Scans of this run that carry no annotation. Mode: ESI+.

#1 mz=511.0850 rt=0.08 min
(98.9939 16)|(113.0495 13)|(115.0509 24)|(141.0048 15)|(153.0069 16)|(195.0230 12)|(206.9554 15)|(209.0022 69)|(213.0361 100)|(227.0898 30)|(242.9840 12)|(279.0108 13)|(325.0705 13)|(336.9688 12)|(340.9710 31)|(364.8551 13)|(364.9737 12)|(410.9807 16)

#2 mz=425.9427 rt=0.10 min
(136.0752 18)|(194.9372 10)|(206.9505 8)|(212.9461 13)|(230.9566 15)|(231.8808 13)|(249.8961 71)|(250.9054 33)|(251.8988 9)|(265.9068 13)|(267.9054 87)|(268.9170 58)|(283.9285 7)|(285.9209 100)|(286.9306 29)|(310.9293 25)|(338.9230 19)|(356.9340 7)

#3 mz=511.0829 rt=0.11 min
(97.0380 20)|(98.0396 9)|(98.9935 10)|(100.9868 7)|(115.0488 13)|(137.0186 8)|(148.0502 18)|(195.0206 9)|(206.9619 13)|(209.0037 21)|(213.0354 100)|(224.9674 12)|(227.0877 21)|(242.9786 14)|(260.9928 15)|(322.9506 11)|(340.9702 12)|(410.9808 16)

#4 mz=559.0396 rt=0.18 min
(98.9923 30)|(99.0158 2)|(139.0538 2)|(141.0078 93)|(142.0101 3)|(143.0111 2)|(159.0198 2)|(169.0042 4)|(187.0188 100)|(188.0185 8)|(189.0201 3)|(267.9218 4)|(280.1179 2)|(442.2416 2)|(458.9830 3)

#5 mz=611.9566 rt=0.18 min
(136.0752 7)|(194.0577 6)|(249.8962 17)|(250.9046 11)|(258.9744 5)|(265.9073 5)|(267.9099 27)|(285.9196 100)|(286.7574 5)|(286.9390 8)|(310.9412 8)|(337.9233 6)|(338.9301 15)|(356.9369 13)|(397.0013 6)|(408.9424 7)|(425.9568 6)|(428.0900 5)

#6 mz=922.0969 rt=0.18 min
(152.0653 6)|(187.0157 10)|(209.0045 9)|(300.0900 5)|(373.0208 5)|(390.0533 5)|(395.0077 6)|(395.0703 5)|(436.9165 6)|(447.9176 5)|(531.0215 7)|(549.0364 6)|(549.1466 5)|(590.1490 6)|(590.9814 6)|(596.9822 6)|(790.0592 8)|(922.0968 100)

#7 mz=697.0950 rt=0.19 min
(113.0438 8)|(120.9209 6)|(187.0193 16)|(209.0027 14)|(213.0363 100)|(214.0435 6)|(227.0895 16)|(230.9826 10)|(231.0530 8)|(325.0685 24)|(340.9740 9)|(392.9706 13)|(393.9684 7)|(395.0253 8)|(410.9767 21)|(412.9975 6)|(414.9766 7)|(622.0854 7)

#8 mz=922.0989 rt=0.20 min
(187.0176 16)|(209.0034 10)|(355.0089 4)|(390.0608 4)|(395.0228 5)|(410.9737 10)|(439.9889 5)|(447.9355 11)|(448.9290 4)|(450.9423 6)|(452.0370 8)|(510.0263 5)|(549.0291 11)|(563.9807 5)|(597.0114 5)|(616.9235 9)|(645.7003 5)|(922.0948 100)

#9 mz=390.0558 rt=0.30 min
(98.9942 27)|(112.9495 5)|(117.0066 5)|(141.0083 46)|(159.9856 4)|(169.0118 6)|(187.0173 100)|(239.8819 6)

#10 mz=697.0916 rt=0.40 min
(97.0317 7)|(98.9918 9)|(137.0093 7)|(187.0157 11)|(195.0252 9)|(209.0026 61)|(213.0354 100)|(227.0863 15)|(230.9864 15)|(231.0479 7)|(260.9962 6)|(325.0767 6)|(340.9871 9)|(392.9694 9)|(410.9806 41)|(411.9950 13)|(540.0699 6)|(622.0876 11)

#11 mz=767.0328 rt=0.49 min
(187.0246 10)|(208.9995 100)|(210.0050 22)|(211.0040 10)|(212.1651 7)|(213.0359 6)|(285.9260 6)|(310.1428 8)|(369.0469 5)|(409.8436 8)|(438.4847 7)|(552.9029 6)|(578.0507 5)

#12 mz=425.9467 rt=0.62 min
(112.0594 13)|(136.0717 7)|(187.9299 6)|(228.9512 6)|(247.9018 12)|(249.8927 31)|(250.9043 21)|(265.9038 8)|(267.9097 75)|(268.9156 54)|(270.9206 8)|(272.9117 6)|(285.9191 100)|(286.9271 13)|(308.9361 8)|(310.9357 15)|(320.9174 7)|(338.9294 7)

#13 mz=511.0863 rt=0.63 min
(98.9951 11)|(113.0395 14)|(165.0143 10)|(178.9589 12)|(191.0608 13)|(208.9523 12)|(208.9999 59)|(213.0358 100)|(224.9677 18)|(227.0828 12)|(242.9798 22)|(260.9992 15)|(279.0087 9)|(322.9630 10)|(340.9665 29)|(364.9715 14)|(392.9736 20)|(410.9645 21)

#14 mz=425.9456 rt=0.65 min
(136.0867 5)|(152.0692 10)|(170.9334 8)|(187.9321 9)|(212.9391 5)|(231.8858 9)|(249.8493 6)|(249.8965 32)|(250.9033 23)|(265.9133 7)|(267.9086 70)|(268.9161 46)|(285.9200 100)|(286.9370 12)|(292.9197 8)|(310.9313 7)|(335.8071 5)|(356.9389 6)

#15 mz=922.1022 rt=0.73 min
(98.9957 6)|(152.0711 6)|(204.0484 4)|(207.8146 4)|(209.0012 7)|(226.0303 4)|(293.0025 5)|(340.1199 6)|(356.9563 4)|(373.0206 11)|(395.0138 10)|(410.9786 7)|(534.3546 4)|(566.9811 4)|(597.0010 5)|(869.1760 5)|(922.1000 100)

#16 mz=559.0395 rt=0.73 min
(98.9924 14)|(125.0641 4)|(141.0061 51)|(143.0424 5)|(159.0213 7)|(187.0188 100)|(188.0214 7)|(328.9746 4)|(373.0307 3)|(390.9375 4)|(541.9430 3)

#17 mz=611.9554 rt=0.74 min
(136.0764 6)|(249.8992 25)|(259.9519 8)|(265.9134 6)|(267.9041 30)|(285.9222 100)|(286.9360 7)|(304.9698 7)|(305.0786 6)|(324.0984 9)|(336.9352 7)|(339.9327 6)|(345.7402 6)|(356.9259 9)|(381.9034 11)|(407.9409 6)|(412.0237 6)|(428.0866 9)

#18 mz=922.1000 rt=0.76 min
(98.9955 7)|(187.0222 22)|(208.9943 10)|(211.1558 8)|(261.0195 6)|(318.1188 7)|(373.0262 12)|(410.9808 25)|(425.9420 7)|(430.9293 5)|(476.0644 6)|(530.9371 6)|(531.0204 7)|(549.0385 8)|(596.9874 6)|(753.8661 8)|(763.4156 6)|(922.1009 100)

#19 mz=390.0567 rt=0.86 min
(98.9917 49)|(100.9654 5)|(141.0073 67)|(141.0675 8)|(148.0888 5)|(187.0168 100)|(204.0438 5)|(220.0187 5)|(297.9220 5)|(324.8952 4)|(388.2365 4)

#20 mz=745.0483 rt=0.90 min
(98.9930 7)|(141.0055 6)|(169.0087 7)|(187.0183 100)|(188.0249 6)|(209.0067 13)|(275.0805 5)|(328.9663 7)|(356.9568 6)|(362.9307 5)|(374.0591 6)|(388.9804 5)|(432.9754 12)|(453.0391 7)|(511.3619 10)|(516.8780 5)|(558.0671 5)|(664.1089 9)

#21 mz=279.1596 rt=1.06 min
(112.0881 14)|(115.0505 14)|(132.0905 12)|(144.1022 15)|(150.1042 14)|(154.0976 12)|(156.1229 18)|(177.1025 18)|(186.1073 32)|(198.1338 33)|(207.1329 14)|(214.1329 15)|(216.1398 100)|(222.1322 15)|(233.1710 15)|(234.1707 12)|(243.1309 25)|(245.1596 13)

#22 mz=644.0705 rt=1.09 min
(164.9345 4)|(180.9088 3)|(195.1301 3)|(207.0670 3)|(232.9189 6)|(234.1507 3)|(234.9504 2)|(250.1454 3)|(306.8972 3)|(328.8664 3)|(358.9098 3)|(368.9341 3)|(426.9066 3)|(435.2328 12)|(451.2265 3)|(526.9141 4)|(641.3343 3)|(644.0680 100)

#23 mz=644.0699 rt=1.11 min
(122.9355 12)|(207.0657 6)|(208.0678 4)|(226.9718 4)|(232.9341 4)|(242.9449 13)|(258.9199 8)|(274.9558 5)|(300.9322 4)|(306.9019 10)|(342.9489 4)|(358.9198 12)|(374.9023 6)|(426.9161 4)|(442.8943 5)|(521.3026 9)|(641.3492 8)|(644.0696 100)

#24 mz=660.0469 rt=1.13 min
(122.9358 61)|(158.9802 24)|(174.9553 20)|(190.9246 40)|(191.0891 25)|(226.9722 38)|(242.9479 100)|(244.9516 16)|(248.9051 25)|(258.9270 82)|(300.9141 19)|(316.9035 18)|(332.8764 21)|(378.9346 26)|(537.2804 24)|(538.2902 17)|(657.3271 53)|(658.3300 21)

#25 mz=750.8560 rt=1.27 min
(106.9611 7)|(122.9353 55)|(124.9342 8)|(174.9547 10)|(190.9292 27)|(206.9038 10)|(242.9480 58)|(258.9235 100)|(259.9277 5)|(260.9247 11)|(274.8987 26)|(276.8967 6)|(326.9147 9)|(342.8894 5)|(378.9368 12)|(394.9094 18)|(410.8847 7)|(462.9088 9)

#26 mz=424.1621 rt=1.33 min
(122.9240 100)|(171.9977 30)|(191.0800 32)|(203.0376 28)|(206.8916 33)|(230.1398 35)|(243.1019 25)|(262.0642 64)|(262.1214 34)|(263.1054 25)|(264.0694 28)|(273.1522 43)|(278.1557 27)|(304.0870 27)|(304.1326 24)|(334.0911 31)|(340.1523 36)|(381.1478 30)

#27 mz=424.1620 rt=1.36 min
(128.0707 34)|(130.0853 20)|(139.0906 19)|(162.0920 15)|(196.1091 28)|(199.1060 23)|(225.0868 24)|(243.0979 21)|(256.1399 19)|(258.1070 17)|(274.1451 18)|(296.1636 18)|(305.1255 17)|(315.0980 100)|(316.1614 16)|(317.1161 16)|(339.1716 25)|(340.1553 42)

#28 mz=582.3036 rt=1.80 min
(239.1100 14)|(241.1155 11)|(336.1559 30)|(337.1688 16)|(338.2173 11)|(348.1698 24)|(366.1758 26)|(368.2241 12)|(402.1876 11)|(426.1850 14)|(444.2040 19)|(468.2004 19)|(510.2207 22)|(528.2115 23)|(546.2358 100)|(547.2409 38)|(548.2906 19)|(564.2502 39)

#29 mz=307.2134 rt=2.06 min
(112.0800 12)|(126.0985 17)|(128.1124 20)|(142.0901 11)|(164.1153 21)|(168.1039 11)|(176.1124 26)|(194.1229 14)|(198.1180 14)|(212.1372 17)|(214.1136 12)|(223.1489 100)|(224.1575 21)|(225.1272 34)|(235.1493 13)|(243.1410 24)|(253.1524 14)|(289.1490 11)

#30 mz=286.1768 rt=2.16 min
(98.0627 6)|(136.0786 8)|(138.0960 7)|(139.0538 21)|(155.0882 5)|(167.0480 2)|(181.1007 100)|(182.1062 13)|(199.1100 3)|(208.1122 8)|(209.0973 57)|(210.1016 14)|(226.1258 5)|(227.1087 46)|(228.1097 11)|(241.1326 3)|(251.1125 4)|(269.1277 5)

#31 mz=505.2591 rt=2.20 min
(112.0530 94)|(138.0578 18)|(174.0818 36)|(189.0911 43)|(201.0940 21)|(205.1036 100)|(206.1043 42)|(233.0969 37)|(235.1190 36)|(236.1233 18)|(253.1255 85)|(263.1031 35)|(271.1308 17)|(281.1149 20)|(286.1478 30)|(421.1783 46)|(423.2016 20)|(451.1946 27)

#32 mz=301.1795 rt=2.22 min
(115.0809 6)|(127.0910 100)|(128.0951 7)|(138.0688 10)|(141.1027 19)|(155.0851 52)|(156.0830 8)|(169.0983 7)|(188.9332 7)|(191.0823 8)|(222.0873 10)|(225.1333 9)|(226.1166 7)|(227.1286 13)|(238.1451 7)|(244.1259 13)|(244.1491 8)|(284.1272 7)

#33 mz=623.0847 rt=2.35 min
(289.9555 10)|(290.9433 5)|(291.9507 5)|(331.9636 10)|(351.9723 7)|(393.9861 19)|(395.9757 5)|(413.9896 13)|(415.9876 13)|(416.9737 4)|(456.0022 20)|(457.9981 6)|(476.0063 23)|(478.0063 37)|(479.0053 4)|(540.0231 100)|(541.0316 12)|(558.0352 29)

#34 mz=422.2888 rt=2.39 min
(110.0631 17)|(130.0500 17)|(162.1031 17)|(195.1580 36)|(207.1206 37)|(225.1242 48)|(227.1425 22)|(235.1135 18)|(241.1592 100)|(255.1452 54)|(273.1562 25)|(336.1650 19)|(338.2154 87)|(339.1762 30)|(339.2191 36)|(368.2203 19)|(369.1926 17)|(386.2502 18)

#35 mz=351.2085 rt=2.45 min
(116.0754 11)|(126.0951 35)|(128.0728 13)|(150.0962 10)|(164.1112 17)|(171.0885 10)|(176.1129 20)|(188.0957 56)|(189.0976 12)|(189.1280 10)|(209.1368 14)|(221.1389 13)|(223.1523 22)|(235.1478 10)|(237.1301 12)|(265.1255 29)|(267.1401 100)|(313.1575 18)

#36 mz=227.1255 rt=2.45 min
(95.0611 4)|(97.0309 6)|(107.0550 4)|(111.0579 3)|(115.0737 4)|(128.1180 3)|(141.0696 100)|(141.1138 4)|(142.0742 9)|(148.9383 6)|(151.0645 3)|(156.0771 3)|(169.0643 17)|(175.1270 6)|(195.1256 4)|(202.9709 8)|(208.1093 4)|(211.0786 30)

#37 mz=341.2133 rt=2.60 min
(100.0521 6)|(115.0920 8)|(116.0727 7)|(127.0918 19)|(130.0538 18)|(147.0805 37)|(148.0888 7)|(158.0953 8)|(169.0638 5)|(175.1225 8)|(189.0882 7)|(195.0819 13)|(204.0922 5)|(225.1341 8)|(227.1100 25)|(244.1372 100)|(245.1378 11)|(324.1815 9)

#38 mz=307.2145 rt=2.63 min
(96.0481 6)|(98.0991 20)|(110.0683 5)|(112.0540 100)|(113.0536 7)|(128.1122 9)|(130.0896 11)|(136.0820 6)|(145.1370 8)|(157.1393 23)|(164.1123 9)|(186.1383 6)|(210.1234 5)|(214.1136 6)|(223.1531 27)|(224.1443 7)|(228.1374 6)|(305.1401 9)

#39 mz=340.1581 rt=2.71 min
(114.0599 15)|(126.0644 22)|(130.0563 13)|(132.0700 14)|(144.0687 13)|(147.0815 57)|(161.0732 15)|(172.0685 16)|(178.0748 18)|(190.0766 18)|(210.0841 26)|(227.1091 16)|(244.1386 100)|(256.0865 52)|(258.1062 24)|(276.1164 24)|(304.1158 40)|(322.1240 27)

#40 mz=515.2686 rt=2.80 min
(144.0755 26)|(152.0857 23)|(154.1034 25)|(155.0492 71)|(187.0792 26)|(205.0865 100)|(252.1070 22)|(283.1537 23)|(311.1556 74)|(320.1902 25)|(326.1615 29)|(329.1584 26)|(344.1748 23)|(351.1513 46)|(386.1920 76)|(456.1761 23)|(461.1629 22)|(480.2025 21)

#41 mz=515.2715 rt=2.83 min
(115.0938 39)|(128.0695 24)|(148.0670 29)|(152.0877 23)|(155.0500 57)|(171.0857 24)|(172.0785 36)|(197.1139 34)|(205.0888 35)|(295.1408 30)|(299.2082 22)|(311.1616 81)|(320.1734 23)|(340.1894 50)|(344.1660 46)|(351.1626 32)|(386.1941 100)|(387.1963 26)

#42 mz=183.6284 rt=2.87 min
(95.0640 10)|(110.0755 100)|(111.0794 16)|(116.0746 4)|(116.9561 5)|(123.0974 5)|(136.0806 5)|(138.0740 9)|(139.0590 4)|(139.0913 5)|(141.0019 4)|(141.1129 4)|(155.0837 6)|(156.0818 66)|(157.0815 15)|(161.1177 4)|(167.0681 4)|(178.1436 10)

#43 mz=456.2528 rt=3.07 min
(111.0464 10)|(127.0867 15)|(167.0932 12)|(171.0841 21)|(181.1142 14)|(189.0943 100)|(197.1073 13)|(221.1243 11)|(225.1468 10)|(227.1250 12)|(268.1362 18)|(275.1516 13)|(286.1513 73)|(287.1476 13)|(288.1146 10)|(309.1564 17)|(343.1721 20)|(357.6810 10)

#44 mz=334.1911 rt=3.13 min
(108.0529 12)|(114.0963 12)|(128.0688 10)|(130.0594 8)|(135.0396 18)|(142.1014 9)|(149.0657 26)|(152.0587 14)|(159.1189 100)|(160.1231 8)|(173.1385 8)|(177.0124 9)|(207.1170 8)|(217.0895 21)|(219.1309 9)|(225.1406 8)|(253.1149 10)|(253.1336 13)

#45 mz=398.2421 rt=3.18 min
(110.0740 68)|(132.1093 8)|(138.0692 11)|(142.0885 8)|(148.0609 8)|(175.1196 8)|(178.1406 52)|(198.1283 8)|(206.1378 8)|(223.1662 100)|(224.1675 19)|(234.1610 7)|(247.9841 10)|(251.1665 8)|(257.1641 7)|(289.9865 10)|(362.1876 7)|(380.0258 11)

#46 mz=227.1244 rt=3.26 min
(98.1059 8)|(110.0712 10)|(116.0771 7)|(125.0760 74)|(126.0804 6)|(135.0634 8)|(136.1221 7)|(141.0714 45)|(149.0711 8)|(154.0792 26)|(155.0903 9)|(180.9383 5)|(181.1433 18)|(182.1023 5)|(184.1155 11)|(209.1378 100)|(210.1403 20)|(212.0940 6)

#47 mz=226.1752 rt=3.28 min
(103.0558 6)|(110.0713 8)|(120.0880 5)|(122.0826 6)|(124.0554 6)|(125.0486 7)|(125.0771 100)|(130.9309 6)|(141.0678 18)|(153.0661 6)|(154.0789 60)|(155.0947 6)|(181.1420 39)|(182.0445 6)|(182.1387 11)|(209.1427 90)|(210.0325 6)|(210.1416 22)

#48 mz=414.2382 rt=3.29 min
(127.0888 24)|(143.0847 16)|(147.0803 31)|(148.0889 12)|(155.0873 27)|(171.0830 26)|(184.1263 12)|(189.1043 10)|(190.0983 15)|(195.0832 15)|(202.0923 10)|(209.1386 22)|(211.1185 13)|(226.1415 14)|(227.1180 20)|(244.1387 100)|(245.1511 19)|(301.1694 20)

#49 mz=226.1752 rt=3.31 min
(108.0840 5)|(112.0809 7)|(125.0777 77)|(126.0752 6)|(148.9436 3)|(153.0732 5)|(154.0828 28)|(166.9547 3)|(181.1433 15)|(182.0392 3)|(182.1531 4)|(184.9635 3)|(197.1127 2)|(208.1582 2)|(209.1370 100)|(210.1016 2)|(210.1372 12)|(211.1390 3)

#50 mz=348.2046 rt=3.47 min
(98.9929 7)|(101.0730 14)|(128.1093 9)|(129.1182 8)|(147.0824 7)|(148.0628 9)|(152.0617 17)|(169.0448 9)|(173.1353 100)|(174.1437 10)|(175.1236 7)|(180.0798 6)|(201.1333 20)|(247.1319 7)|(247.1520 10)|(302.1789 6)|(305.6730 6)|(346.1703 6)

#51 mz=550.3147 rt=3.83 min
(179.1255 21)|(207.1223 31)|(209.1390 52)|(223.1621 13)|(253.0958 13)|(304.1835 40)|(305.1801 16)|(316.1824 13)|(334.1932 20)|(370.2112 16)|(436.2346 40)|(437.2431 15)|(467.2600 14)|(496.2580 57)|(497.2430 17)|(514.2656 100)|(515.2682 37)|(532.2720 14)

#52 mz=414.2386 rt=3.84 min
(127.0949 13)|(155.0915 14)|(155.1155 11)|(189.0975 100)|(190.0958 12)|(197.1004 10)|(209.1007 19)|(226.1325 16)|(226.1716 18)|(244.1378 12)|(251.1269 16)|(286.1509 70)|(287.1526 15)|(312.1743 12)|(343.1752 10)|(396.1942 11)|(398.2164 10)|(402.2145 11)

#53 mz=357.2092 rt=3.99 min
(106.0674 8)|(116.0727 11)|(118.0739 8)|(127.0931 28)|(130.0952 8)|(143.0886 25)|(155.0866 33)|(156.0910 9)|(171.0837 30)|(187.1145 100)|(227.1121 11)|(244.1446 50)|(245.1423 15)|(246.1456 9)|(252.1414 9)|(286.1588 8)|(339.1763 9)|(357.2051 17)

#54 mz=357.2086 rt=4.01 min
(127.0932 22)|(130.0931 7)|(143.0901 17)|(155.0895 28)|(171.0838 19)|(175.0985 4)|(187.1179 100)|(188.1247 9)|(203.1135 5)|(207.1264 5)|(211.1207 5)|(226.1418 4)|(227.1138 7)|(244.1419 30)|(286.1536 4)|(306.1586 6)|(311.1284 4)|(312.1655 4)

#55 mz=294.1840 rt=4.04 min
(97.0331 12)|(109.0837 13)|(110.0722 11)|(112.0411 12)|(116.1139 20)|(119.0638 13)|(121.0811 14)|(128.1144 17)|(136.0859 17)|(138.0631 31)|(144.1119 14)|(161.0749 22)|(168.1147 10)|(212.1445 19)|(230.1531 100)|(231.1543 18)|(258.1491 42)|(276.1601 47)

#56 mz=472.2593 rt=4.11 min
(110.0739 31)|(127.0918 27)|(140.0891 24)|(181.1115 51)|(187.1123 34)|(205.0934 100)|(209.1047 44)|(215.1291 26)|(243.1248 29)|(251.1237 51)|(266.1370 29)|(268.1531 29)|(308.1561 41)|(343.1970 97)|(344.1809 28)|(358.1943 24)|(388.2042 29)|(454.2316 27)

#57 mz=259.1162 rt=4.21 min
(98.9898 56)|(100.0833 12)|(114.1017 7)|(121.0839 30)|(126.0619 9)|(128.0819 16)|(131.0658 7)|(149.0513 8)|(149.0759 18)|(152.0761 9)|(167.0887 59)|(176.9679 9)|(177.0832 9)|(195.0861 100)|(213.0988 49)|(214.1035 7)|(214.1898 7)|(241.1007 10)

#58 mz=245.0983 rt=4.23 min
(96.0182 12)|(113.0410 100)|(114.0480 7)|(116.0779 5)|(124.0402 4)|(127.0393 5)|(127.0601 5)|(133.0601 11)|(134.0918 5)|(151.0436 5)|(181.0757 4)|(183.0712 4)|(199.1166 4)|(200.0972 6)

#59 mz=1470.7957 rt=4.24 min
(98.9890 5)|(196.9743 67)|(261.0513 5)|(294.9575 100)|(392.9374 86)|(394.9485 5)|(414.9533 6)|(490.9192 60)|(588.9038 67)|(588.9775 8)|(590.9026 5)|(686.8976 26)|(784.8633 16)|(882.7824 6)|(882.8655 16)|(980.8240 8)|(1078.8041 6)|(1078.9041 5)

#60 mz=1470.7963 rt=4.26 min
(98.9891 4)|(196.9718 78)|(198.9751 4)|(245.0923 4)|(279.0720 4)|(294.9527 87)|(388.2320 4)|(392.9380 100)|(394.9375 6)|(490.9145 68)|(493.2386 3)|(588.9047 48)|(686.8897 40)|(688.8671 5)|(784.8608 29)|(882.8464 15)|(980.8394 8)|(1176.8197 5)

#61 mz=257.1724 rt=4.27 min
(100.0823 28)|(121.0842 9)|(128.0791 100)|(128.1040 9)|(142.0934 8)|(149.0818 7)|(156.0747 5)|(156.0904 5)|(167.0900 27)|(169.1018 5)|(176.9728 14)|(178.9973 5)|(195.0911 25)|(199.1017 5)|(211.1567 16)|(213.0935 14)|(241.0822 10)|(254.1831 5)

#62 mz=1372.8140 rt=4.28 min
(196.9724 75)|(294.9523 95)|(296.9404 4)|(312.0044 4)|(392.9389 100)|(394.9396 6)|(444.1480 4)|(472.2451 5)|(490.9186 82)|(492.7715 4)|(537.7347 4)|(588.9016 64)|(589.0502 4)|(686.8914 39)|(784.8618 16)|(882.8787 9)|(980.8125 6)|(1078.8760 4)

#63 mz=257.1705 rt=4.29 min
(100.0816 44)|(116.9986 7)|(128.0777 100)|(129.0807 14)|(140.1108 6)|(142.0949 17)|(149.0821 8)|(150.0871 7)|(166.0635 5)|(167.0928 12)|(181.1496 7)|(183.9159 6)|(195.0863 33)|(211.1635 17)|(213.0739 5)|(213.1000 8)|(220.0791 5)|(257.1676 13)

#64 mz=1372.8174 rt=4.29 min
(98.9907 3)|(196.9745 89)|(198.9725 4)|(245.0914 4)|(294.9550 98)|(343.0674 5)|(392.9384 100)|(393.9515 5)|(394.9479 6)|(490.9224 93)|(493.7252 3)|(588.9075 51)|(590.9019 3)|(638.6893 4)|(686.8807 22)|(784.8574 8)|(882.8710 7)|(1078.8413 5)

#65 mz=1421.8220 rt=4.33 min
(98.9913 11)|(196.9733 100)|(294.9579 79)|(343.0786 7)|(392.9338 77)|(441.0693 12)|(490.9205 45)|(588.8896 24)|(588.9805 7)|(590.9437 8)|(637.0140 7)|(686.8770 32)|(686.9326 8)|(784.8826 12)|(786.8749 7)|(882.8341 9)|(882.9114 9)|(1078.7766 7)

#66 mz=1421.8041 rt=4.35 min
(98.9920 14)|(196.9720 100)|(245.0950 9)|(294.9553 68)|(296.9681 6)|(343.0678 5)|(392.9410 61)|(441.0534 11)|(490.9219 46)|(507.9667 5)|(588.9031 62)|(686.8896 22)|(784.8715 18)|(882.8649 18)|(980.8219 6)|(1078.8091 6)|(1176.8322 8)|(1274.7859 6)

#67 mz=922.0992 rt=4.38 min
(196.9719 13)|(234.9405 10)|(331.6631 12)|(332.9036 14)|(347.2502 22)|(350.9104 76)|(385.1570 11)|(396.6994 11)|(430.8863 100)|(431.9006 9)|(435.8981 11)|(448.8998 14)|(478.7624 10)|(493.7671 11)|(500.9559 10)|(523.2568 11)|(528.8662 22)|(530.7868 10)

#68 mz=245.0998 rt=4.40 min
(96.0108 6)|(99.0547 5)|(110.0600 8)|(113.0407 100)|(116.0741 5)|(127.0609 9)|(128.0801 15)|(139.0645 10)|(145.0588 10)|(172.0962 6)|(194.1066 5)|(197.0991 5)|(198.1191 5)

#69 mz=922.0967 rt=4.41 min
(196.9719 13)|(234.9349 16)|(332.8766 11)|(332.9043 31)|(335.1754 12)|(350.9228 62)|(374.2191 8)|(379.2166 8)|(403.2206 10)|(430.8891 100)|(435.8921 10)|(448.8962 13)|(471.2436 12)|(480.7276 9)|(528.8799 17)|(596.6327 10)|(761.1417 9)|(774.9280 10)

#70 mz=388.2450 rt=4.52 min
(102.0596 7)|(147.0821 7)|(177.1154 9)|(179.1295 100)|(180.1325 10)|(196.0887 8)|(204.1138 7)|(207.1250 27)|(209.1444 38)|(226.1749 14)|(275.1574 15)|(292.1823 23)|(304.1847 80)|(305.1873 18)|(334.1965 10)|(352.2054 8)|(353.1976 7)|(370.2185 7)

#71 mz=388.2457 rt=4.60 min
(110.0679 10)|(177.1120 11)|(179.1299 100)|(180.1329 23)|(181.1460 9)|(207.1249 54)|(209.1439 58)|(210.1600 6)|(238.1678 16)|(239.1774 8)|(256.1593 8)|(275.1626 8)|(282.1604 7)|(304.1870 86)|(305.1915 18)|(306.1871 8)|(334.2030 18)|(352.2244 12)

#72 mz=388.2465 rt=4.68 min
(125.0790 11)|(136.0648 7)|(179.1293 100)|(180.1331 9)|(181.1442 9)|(207.1258 51)|(208.1328 8)|(209.1414 91)|(210.1456 7)|(226.1672 13)|(238.1737 20)|(239.1667 6)|(304.1860 79)|(305.1891 17)|(334.1946 23)|(335.2086 7)|(352.2138 10)|(370.2174 12)

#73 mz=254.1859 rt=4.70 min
(97.0792 13)|(98.0655 10)|(114.0607 5)|(123.1069 4)|(125.0782 34)|(149.1165 4)|(154.0782 10)|(156.0848 5)|(164.1326 7)|(166.1409 14)|(167.1270 46)|(176.0427 5)|(176.9675 5)|(194.1423 46)|(195.1264 100)|(196.1316 24)|(220.1246 12)|(223.1458 4)

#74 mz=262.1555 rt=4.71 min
(98.9914 100)|(100.9976 6)|(114.1001 7)|(126.1058 7)|(142.0658 7)|(156.1122 33)|(172.1079 7)|(180.1174 9)|(200.1077 8)|(200.1466 7)|(202.1161 7)|(209.1117 15)|(216.1353 19)|(218.1527 14)|(226.1291 17)|(227.1183 16)|(234.1509 9)|(260.1420 7)

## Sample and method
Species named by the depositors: Colostethus panamansis
Mass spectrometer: maXis
Sample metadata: setting: dorsal skin; medium: R2A broth; extract: ethyl acetate
Study: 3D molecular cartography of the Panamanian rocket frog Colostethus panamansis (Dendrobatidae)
